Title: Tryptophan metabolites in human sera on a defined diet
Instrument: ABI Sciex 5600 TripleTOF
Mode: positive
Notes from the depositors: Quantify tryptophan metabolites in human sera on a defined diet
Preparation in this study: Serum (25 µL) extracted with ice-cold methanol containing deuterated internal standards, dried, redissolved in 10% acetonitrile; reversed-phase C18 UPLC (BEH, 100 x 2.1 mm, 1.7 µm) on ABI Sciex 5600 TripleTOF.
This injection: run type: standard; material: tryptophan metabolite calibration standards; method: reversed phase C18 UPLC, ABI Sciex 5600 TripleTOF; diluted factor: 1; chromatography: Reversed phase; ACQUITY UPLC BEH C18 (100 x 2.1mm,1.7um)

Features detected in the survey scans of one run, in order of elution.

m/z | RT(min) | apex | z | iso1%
206.113 | 16.87 | 1.4e2 | - | -
309.170 | 16.87 | 1.3e2 | - | -
255.153 | 16.87 | 1.2e2 | - | -
197.101 | 16.87 | 1.0e2 | - | -
240.224 | 16.87 | 9.6e1 | - | -
297.171 | 16.87 | 7.8e1 | - | -
161.030 | 16.87 | 7.6e1 | - | -
265.211 | 16.87 | 6.8e1 | - | -
123.057 | 16.87 | 6.3e1 | - | -
297.201 | 16.87 | 5.7e1 | - | -
183.122 | 16.91 | 1.0e2 | - | -
102.137 | 16.91 | 8.4e1 | - | -
186.242 | 16.91 | 7.1e1 | - | -
255.264 | 16.94 | 1.1e2 | - | -
237.248 | 16.94 | 9.6e1 | - | -
293.172 | 16.94 | 9.1e1 | - | -
371.267 | 16.94 | 7.3e1 | - | -
229.241 | 16.98 | 1.9e2 | - | -
109.111 | 16.98 | 1.4e2 | - | -
245.109 | 16.98 | 1.2e2 | - | -
253.172 | 16.98 | 1.2e2 | - | -
265.172 | 16.98 | 1.2e2 | - | -
169.105 | 16.98 | 1.0e2 | - | -
350.229 | 16.98 | 1.0e2 | - | -
435.329 | 16.98 | 9.5e1 | - | -
139.127 | 16.98 | 9.2e1 | - | -
196.126 | 16.98 | 8.8e1 | - | -
205.003 | 16.98 | 7.6e1 | - | -
307.189 | 17.02 | 1.2e2 | - | -
277.209 | 17.02 | 8.9e1 | - | -
225.136 | 17.02 | 8.2e1 | - | -
393.260 | 17.06 | 2.4e2 | - | -
489.425 | 17.06 | 2.3e2 | - | -
395.386 | 17.06 | 1.7e2 | - | -
373.323 | 17.06 | 1.7e2 | - | -
114.146 | 17.06 | 1.6e2 | - | -
339.309 | 17.06 | 1.6e2 | - | -
257.168 | 17.06 | 1.5e2 | - | -
455.376 | 17.06 | 1.5e2 | - | -
341.348 | 17.06 | 1.5e2 | - | -
209.106 | 17.06 | 1.5e2 | - | -
355.116 | 17.06 | 1.5e2 | - | -
295.189 | 17.06 | 1.4e2 | - | -
306.197 | 17.06 | 1.4e2 | - | -
359.182 | 17.06 | 1.3e2 | - | -
269.281 | 17.06 | 1.3e2 | - | -
268.137 | 17.06 | 1.3e2 | - | -
288.958 | 17.06 | 1.2e2 | - | -
465.433 | 17.06 | 1.2e2 | - | -
241.209 | 17.06 | 1.1e2 | - | -
337.148 | 17.06 | 9.8e1 | - | -
271.187 | 17.06 | 9.4e1 | - | -
249.213 | 17.06 | 9.2e1 | - | -
326.419 | 17.06 | 8.8e1 | - | -
274.200 | 17.06 | 6.6e1 | - | -
442.359 | 17.10 | 2.1e2 | - | -
372.367 | 17.10 | 2.0e2 | - | -
367.347 | 17.10 | 2.0e2 | - | -
413.011 | 17.10 | 1.9e2 | - | -
220.206 | 17.10 | 1.9e2 | - | -
385.232 | 17.10 | 1.7e2 | - | -
461.394 | 17.10 | 1.6e2 | - | -
471.291 | 17.10 | 1.5e2 | - | -
401.353 | 17.10 | 1.4e2 | - | -
342.200 | 17.10 | 1.4e2 | - | -
464.437 | 17.10 | 1.3e2 | - | -
375.335 | 17.10 | 1.2e2 | - | -
341.204 | 17.10 | 1.2e2 | - | -
239.263 | 17.10 | 1.2e2 | - | -
473.289 | 17.10 | 1.1e2 | - | -
350.302 | 17.10 | 1.0e2 | - | -
313.183 | 17.14 | 2.4e2 | - | -
371.149 | 17.14 | 2.3e2 | 1 | 37
301.181 | 17.14 | 2.1e2 | - | -
220.016 | 17.14 | 1.7e2 | - | -
381.242 | 17.14 | 1.6e2 | - | -
405.331 | 17.14 | 1.4e2 | - | -
368.350 | 17.14 | 1.3e2 | - | -
222.011 | 17.14 | 1.1e2 | - | -
293.214 | 17.14 | 1.0e2 | - | -
217.185 | 17.14 | 8.6e1 | - | -
419.297 | 17.14 | 8.2e1 | - | -
309.207 | 17.14 | 7.5e1 | - | -
195.143 | 17.14 | 7.4e1 | - | -
213.211 | 17.14 | 7.1e1 | - | -
277.248 | 17.14 | 6.9e1 | - | -
493.277 | 17.17 | 2.0e2 | - | -
433.387 | 17.17 | 1.1e2 | - | -
285.314 | 17.17 | 1.0e2 | - | -
459.237 | 17.17 | 8.8e1 | - | -
281.281 | 17.17 | 8.1e1 | - | -
355.155 | 17.21 | 1.2e2 | - | -
429.371 | 17.21 | 1.2e2 | - | -
469.388 | 17.21 | 8.9e1 | - | -
171.161 | 17.21 | 8.6e1 | - | -
257.279 | 17.25 | 2.0e2 | - | -
383.347 | 17.25 | 1.5e2 | - | -
199.192 | 17.25 | 1.3e2 | - | -
323.189 | 17.25 | 1.2e2 | - | -
302.182 | 17.25 | 9.8e1 | - | -
165.108 | 17.25 | 9.7e1 | - | -
227.162 | 17.25 | 9.6e1 | - | -
301.249 | 17.25 | 9.0e1 | - | -
191.128 | 17.25 | 8.4e1 | - | -
216.948 | 17.25 | 7.7e1 | - | -
223.194 | 17.25 | 7.7e1 | - | -
249.180 | 17.25 | 7.1e1 | - | -
428.303 | 17.25 | 6.5e1 | - | -
311.219 | 17.29 | 9.8e1 | - | -
271.150 | 17.29 | 9.1e1 | - | -
52.008 | 17.33 | 2.4e2 | - | -
309.243 | 17.33 | 1.5e2 | - | -
307.191 | 17.33 | 1.2e2 | - | -
197.143 | 17.33 | 1.0e2 | - | -
266.206 | 17.33 | 8.4e1 | - | -
459.326 | 17.33 | 8.1e1 | - | -
421.378 | 17.33 | 8.0e1 | - | -
229.224 | 17.33 | 7.9e1 | - | -
144.080 | 17.33 | 6.7e1 | - | -
206.113 | 17.33 | 6.3e1 | - | -
130.172 | 17.33 | 6.0e1 | - | -
237.175 | 17.37 | 1.1e2 | - | -
126.000 | 17.37 | 6.6e1 | - | -
54.036 | 17.40 | 2.2e2 | - | -
51.013 | 17.40 | 9.3e1 | - | -
159.130 | 17.40 | 5.7e1 | - | -
95.058 | 17.40 | 4.7e1 | - | -
234.120 | 17.44 | 1.7e2 | - | -
141.006 | 17.44 | 1.3e2 | - | -
211.133 | 17.44 | 1.2e2 | - | -
285.165 | 17.44 | 1.0e2 | - | -
207.123 | 17.44 | 9.1e1 | - | -
148.101 | 17.44 | 8.7e1 | - | -
353.240 | 17.44 | 7.0e1 | - | -
151.146 | 17.44 | 6.9e1 | - | -
221.181 | 17.48 | 1.5e2 | - | -
218.134 | 17.48 | 1.3e2 | - | -
258.131 | 17.48 | 1.0e2 | - | -
204.162 | 17.48 | 9.7e1 | - | -
174.100 | 17.48 | 9.1e1 | - | -
306.200 | 17.48 | 8.8e1 | - | -
183.100 | 17.48 | 8.4e1 | - | -
171.166 | 17.48 | 8.1e1 | - | -
151.126 | 17.48 | 7.8e1 | - | -
271.187 | 17.48 | 7.4e1 | - | -
137.127 | 17.48 | 5.7e1 | - | -
211.119 | 17.52 | 1.6e2 | - | -
201.096 | 17.52 | 1.5e2 | - | -
141.973 | 17.52 | 1.4e2 | - | -
125.105 | 17.52 | 1.3e2 | - | -
179.126 | 17.52 | 1.2e2 | - | -
125.974 | 17.52 | 9.5e1 | - | -
323.192 | 17.52 | 9.2e1 | - | -
314.188 | 17.52 | 8.8e1 | - | -
127.089 | 17.52 | 8.4e1 | - | -
239.189 | 17.52 | 7.0e1 | - | -
184.910 | 17.52 | 6.7e1 | - | -
153.071 | 17.52 | 6.1e1 | - | -
295.154 | 17.52 | 6.0e1 | - | -
213.137 | 17.56 | 1.8e2 | - | -
383.342 | 17.56 | 1.8e2 | - | -
67.046 | 17.56 | 1.3e2 | - | -
293.169 | 17.56 | 1.1e2 | - | -
243.153 | 17.56 | 8.5e1 | - | -
371.217 | 17.56 | 8.1e1 | - | -
97.976 | 17.56 | 8.0e1 | - | -
223.197 | 17.56 | 7.8e1 | - | -
186.138 | 17.56 | 7.2e1 | - | -
105.963 | 17.56 | 6.9e1 | - | -
120.092 | 17.56 | 5.1e1 | - | -
115.104 | 17.60 | 1.9e2 | - | -
193.180 | 17.60 | 1.4e2 | - | -
253.210 | 17.60 | 1.4e2 | - | -
442.366 | 17.60 | 1.2e2 | - | -
283.149 | 17.60 | 1.1e2 | - | -
109.093 | 17.60 | 1.0e2 | - | -
174.099 | 17.60 | 9.8e1 | - | -
293.208 | 17.60 | 8.5e1 | - | -
112.966 | 17.60 | 8.3e1 | - | -
114.065 | 17.60 | 7.1e1 | - | -
140.106 | 17.60 | 6.1e1 | - | -
101.070 | 17.60 | 4.5e1 | - | -
221.177 | 17.63 | 9.7e1 | - | -
123.063 | 17.71 | 1.2e2 | - | -
356.343 | 17.71 | 8.7e1 | - | -
179.093 | 17.71 | 7.9e1 | - | -
177.074 | 17.71 | 7.7e1 | - | -
95.057 | 17.71 | 5.1e1 | - | -
97.962 | 17.75 | 2.1e2 | - | -
394.350 | 17.75 | 1.4e2 | - | -
265.173 | 17.75 | 1.3e2 | - | -
183.123 | 17.75 | 1.3e2 | - | -
135.939 | 17.75 | 1.3e2 | - | -
257.278 | 17.75 | 1.2e2 | - | -
395.377 | 17.75 | 1.0e2 | - | -
430.302 | 17.75 | 9.8e1 | - | -
132.079 | 17.75 | 9.7e1 | - | -
185.005 | 17.75 | 9.3e1 | - | -
133.114 | 17.75 | 8.8e1 | - | -
102.963 | 17.75 | 8.5e1 | - | -
